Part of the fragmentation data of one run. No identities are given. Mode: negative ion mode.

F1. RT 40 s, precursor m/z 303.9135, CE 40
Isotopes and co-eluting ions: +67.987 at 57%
Peak;m/z (Th);int
1;217.419;100
2;217.446;99
3;300.993;54
4;140.197;29
5;188.133;28
6;52.640;27
7;265.019;27
8;99.786;26

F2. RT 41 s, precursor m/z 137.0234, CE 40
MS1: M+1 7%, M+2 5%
Peak;m/z (Th);int
1;80.374;100
2;96.689;98
3;66.572;97
4;111.981;94
5;50.302;91
6;131.558;91
7;92.475;86
8;124.938;82

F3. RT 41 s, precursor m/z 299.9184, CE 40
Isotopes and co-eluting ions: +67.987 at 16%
Peak;m/z (Th);int
1;231.936;100
2;187.944;51
3;99.925;47
4;149.119;35
5;257.280;33
6;61.082;28

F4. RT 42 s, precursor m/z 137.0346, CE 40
Peak;m/z (Th);int
1;62.393;100
2;114.028;82
3;62.390;79
4;102.299;73
5;54.963;66

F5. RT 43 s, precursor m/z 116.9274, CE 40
Peak;m/z (Th);int
1;116.927;100
2;99.925;23
3;65.885;12
4;79.062;11

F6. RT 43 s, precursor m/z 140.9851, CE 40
Peak;m/z (Th);int
1;62.374;100
2;60.455;84
3;85.522;81
4;74.207;80
5;108.405;79
6;93.053;75

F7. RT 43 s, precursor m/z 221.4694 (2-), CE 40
Peak;m/z (Th);int
1;192.928;100
2;174.918;56
3;206.024;32
4;103.920;21
5;176.936;20
6;202.914;18
7;190.999;14
8;158.924;14
9;217.969;13
10;156.907;13
11;300.981;12
12;92.996;12
13;113.001;12
14;152.996;12
15;379.610;11
16;78.959;10
17;59.013;10
18;86.083;10
19;97.918;10
20;119.158;10
21;103.323;9
22;80.451;9
23;85.422;8

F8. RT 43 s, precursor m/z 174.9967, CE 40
Peak;m/z (Th);int
1;146.960;100
2;118.965;32
3;160.976;2

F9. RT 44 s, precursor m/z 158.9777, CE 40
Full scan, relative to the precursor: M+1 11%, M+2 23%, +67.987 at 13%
Peak;m/z (Th);int
1;130.983;100
2;102.987;32
3;86.993;13
4;114.987;9
5;158.977;6
6;70.998;5
7;129.019;2
8;97.066;2
9;73.029;2
10;99.008;2

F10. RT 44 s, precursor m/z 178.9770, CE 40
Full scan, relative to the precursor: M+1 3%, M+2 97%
Peak;m/z (Th);int
1;134.987;100
2;90.997;38
3;178.977;34
4;150.953;13
5;122.958;4
6;59.012;3
7;71.012;2
8;164.011;2
9;87.007;2

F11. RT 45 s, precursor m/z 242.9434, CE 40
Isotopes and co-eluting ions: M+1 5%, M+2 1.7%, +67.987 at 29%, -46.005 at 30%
Peak;m/z (Th);int
1;174.955;100
2;146.960;72
3;118.965;15
4;216.939;14

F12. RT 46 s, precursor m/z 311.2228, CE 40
Peak;m/z (Th);int
1;174.955;100
2;214.873;61
3;146.960;50
4;301.001;12
5;311.225;11
6;118.966;9
7;92.919;9
8;136.910;7
9;300.968;7
10;242.945;7
11;180.902;6
12;236.860;5
13;88.115;5
14;144.088;5
15;106.028;5
16;123.080;5

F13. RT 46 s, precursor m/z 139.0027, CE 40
Peak;m/z (Th);int
1;62.397;100
2;50.442;51
3;52.188;49
4;74.402;47
5;63.371;47

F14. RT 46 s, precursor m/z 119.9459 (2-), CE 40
Peak;m/z (Th);int
1;215.013;100
2;214.987;24
3;190.372;10

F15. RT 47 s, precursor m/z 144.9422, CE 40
Peak;m/z (Th);int
1;62.384;100
2;76.411;70

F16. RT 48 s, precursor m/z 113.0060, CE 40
Peak;m/z (Th);int
1;62.408;100
2;73.999;75
3;82.302;69
4;68.995;69
5;109.736;62
6;87.951;60
7;104.237;58

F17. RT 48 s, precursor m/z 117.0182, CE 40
Peak;m/z (Th);int
1;99.925;100
2;62.409;73
3;89.005;50

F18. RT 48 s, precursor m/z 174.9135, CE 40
Peak;m/z (Th);int
1;146.960;100
2;118.965;31
3;160.976;2

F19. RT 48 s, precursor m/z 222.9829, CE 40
Peak;m/z (Th);int
1;92.996;100
2;208.040;91
3;194.927;76
4;193.016;62
5;154.997;34
6;176.915;33
7;87.009;28
8;217.927;26

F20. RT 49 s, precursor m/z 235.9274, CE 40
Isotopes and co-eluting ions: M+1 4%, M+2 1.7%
Peak;m/z (Th);int
1;217.707;100
2;82.787;22
3;207.329;21
4;211.644;21
5;60.193;21
6;103.919;21
7;120.019;20
8;62.377;19
9;195.843;18
10;77.518;17

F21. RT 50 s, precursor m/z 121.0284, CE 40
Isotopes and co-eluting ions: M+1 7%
Peak;m/z (Th);int
1;121.028;100
2;62.358;5
3;77.787;4
4;70.238;4

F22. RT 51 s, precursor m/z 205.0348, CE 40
Peak;m/z (Th);int
1;176.971;100
2;158.952;89
3;161.005;88
4;120.991;61
5;75.008;57
6;130.967;52
7;117.014;45
8;140.997;43
9;176.898;42
10;92.995;32
11;160.968;31
12;125.024;27
13;68.060;26
14;158.964;25

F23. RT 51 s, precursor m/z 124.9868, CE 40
Peak;m/z (Th);int
1;81.223;100
2;75.578;96
3;51.551;87

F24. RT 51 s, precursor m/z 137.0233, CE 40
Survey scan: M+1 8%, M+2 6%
Peak;m/z (Th);int
1;62.392;100
2;137.024;71
3;57.447;60
4;90.650;56
5;73.007;54

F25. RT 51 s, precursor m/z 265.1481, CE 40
Peak;m/z (Th);int
1;96.959;100
2;265.150;92
3;112.985;58
4;152.895;51
5;219.846;42
6;148.105;29
7;190.894;26
8;58.887;26

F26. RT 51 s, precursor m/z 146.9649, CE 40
Peak;m/z (Th);int
1;93.509;100
2;117.400;97
3;133.925;95
4;72.912;94
5;55.149;87
6;109.615;86

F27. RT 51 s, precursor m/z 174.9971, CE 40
Peak;m/z (Th);int
1;146.960;100
2;118.965;31

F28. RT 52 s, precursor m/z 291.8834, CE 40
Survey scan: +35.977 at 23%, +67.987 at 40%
Peak;m/z (Th);int
1;213.697;100
2;62.439;9
3;73.806;6
4;121.674;6
5;211.962;6
6;279.066;6
7;241.122;6
8;56.294;5
9;58.674;5
10;63.438;5

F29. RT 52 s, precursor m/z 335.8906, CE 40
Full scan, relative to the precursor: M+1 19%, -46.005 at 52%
Peak;m/z (Th);int
1;300.995;100
2;243.883;89
3;186.865;65
4;267.981;64
5;158.921;54
6;306.255;49
7;53.076;46

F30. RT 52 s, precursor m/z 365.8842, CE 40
Peak;m/z (Th);int
1;219.284;100
2;219.310;35
3;63.270;26
4;88.069;25
5;78.718;24
6;98.898;23
7;54.354;23
8;149.733;22
9;152.907;22
10;76.306;21
11;54.124;21
12;70.279;21

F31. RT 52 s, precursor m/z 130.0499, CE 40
Peak;m/z (Th);int
1;62.409;100
2;61.987;71
3;53.068;68
4;63.209;67
5;110.548;65
6;69.333;63

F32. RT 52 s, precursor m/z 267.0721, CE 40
Peak;m/z (Th);int
1;198.937;100
2;219.847;64
3;98.956;64
4;142.947;63

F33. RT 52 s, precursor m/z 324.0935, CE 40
Peak;m/z (Th);int
1;221.491;100
2;215.572;50
3;300.996;49
4;221.512;42
5;146.730;37
6;128.645;31
7;76.121;31
8;189.303;29
9;141.848;28
10;58.144;27

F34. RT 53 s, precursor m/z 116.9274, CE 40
Peak;m/z (Th);int
1;116.927;100
2;62.363;19
3;59.115;12
4;58.714;12
5;57.352;12

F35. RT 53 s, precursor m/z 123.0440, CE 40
Peak;m/z (Th);int
1;62.387;100
2;67.789;57

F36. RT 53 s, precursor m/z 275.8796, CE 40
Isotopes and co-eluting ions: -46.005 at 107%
Peak;m/z (Th);int
1;229.877;100
2;221.493;94
3;181.898;77
4;216.482;47
5;183.560;42
6;56.514;27

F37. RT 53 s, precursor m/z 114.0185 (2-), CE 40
Peak;m/z (Th);int
1;219.912;100
2;187.042;21
3;62.360;19
4;68.593;19
5;109.194;16

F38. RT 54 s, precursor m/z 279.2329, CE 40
Peak;m/z (Th);int
1;279.236;100
2;219.134;84
3;219.108;60
4;164.929;33
5;96.088;21

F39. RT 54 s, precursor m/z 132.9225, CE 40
Peak;m/z (Th);int
1;84.036;100
2;111.004;98
3;116.109;88

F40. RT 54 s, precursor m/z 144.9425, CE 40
Peak;m/z (Th);int
1;101.410;100

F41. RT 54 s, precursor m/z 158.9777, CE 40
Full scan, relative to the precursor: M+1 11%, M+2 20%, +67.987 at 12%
Peak;m/z (Th);int
1;130.983;100
2;102.988;31
3;86.993;9
4;158.980;6
5;114.987;6
6;70.998;3
7;99.009;2
8;97.066;2

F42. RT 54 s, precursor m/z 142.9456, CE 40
Peak;m/z (Th);int
1;107.512;100
2;62.363;98
3;85.563;87
4;61.531;83

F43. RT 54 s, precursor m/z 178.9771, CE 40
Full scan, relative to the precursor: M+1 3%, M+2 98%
Peak;m/z (Th);int
1;134.987;100
2;90.997;40
3;178.977;36
4;150.953;12
5;122.958;3
6;59.012;3
7;108.020;2

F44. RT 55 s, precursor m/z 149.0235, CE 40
Peak;m/z (Th);int
1;62.361;100
2;77.995;71
3;87.337;64
4;106.612;60
5;77.082;57

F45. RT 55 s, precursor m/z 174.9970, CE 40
Peak;m/z (Th);int
1;146.960;100
2;118.965;31
3;160.976;2

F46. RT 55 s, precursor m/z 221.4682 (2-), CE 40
Peak;m/z (Th);int
1;192.929;100
2;174.918;54
3;206.023;20
4;92.995;15
5;176.934;13
6;103.920;12
7;193.929;12
8;198.030;11
9;79.235;11
10;147.605;10
11;75.281;9

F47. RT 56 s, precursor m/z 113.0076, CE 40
Peak;m/z (Th);int
1;68.995;100
2;62.071;66
3;52.618;60

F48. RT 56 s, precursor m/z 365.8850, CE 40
Peak;m/z (Th);int
1;215.255;100
2;301.011;29
3;300.971;19
4;150.898;14
5;99.009;13
6;63.893;12

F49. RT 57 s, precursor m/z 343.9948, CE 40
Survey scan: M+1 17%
Peak;m/z (Th);int
1;215.245;100
2;140.938;64
3;182.133;63
4;290.223;62
5;115.855;54

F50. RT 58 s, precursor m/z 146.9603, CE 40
Peak;m/z (Th);int
1;128.359;100
2;106.206;97
3;145.198;97
4;120.493;97
5;62.349;94
6;55.355;86

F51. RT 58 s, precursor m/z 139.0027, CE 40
Peak;m/z (Th);int
1;62.394;100
2;110.470;59
3;83.658;58
4;51.232;55
5;64.601;52

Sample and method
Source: Triticum aestivum
Acquired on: Thermo Q Exactive HF-X Orbitrap
Study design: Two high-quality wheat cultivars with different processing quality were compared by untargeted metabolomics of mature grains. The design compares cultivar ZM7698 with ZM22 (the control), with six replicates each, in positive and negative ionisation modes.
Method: negative polarity, C18
Strain: Zhoumai 22
Material: grain
Extract: 80% methanol
Sample: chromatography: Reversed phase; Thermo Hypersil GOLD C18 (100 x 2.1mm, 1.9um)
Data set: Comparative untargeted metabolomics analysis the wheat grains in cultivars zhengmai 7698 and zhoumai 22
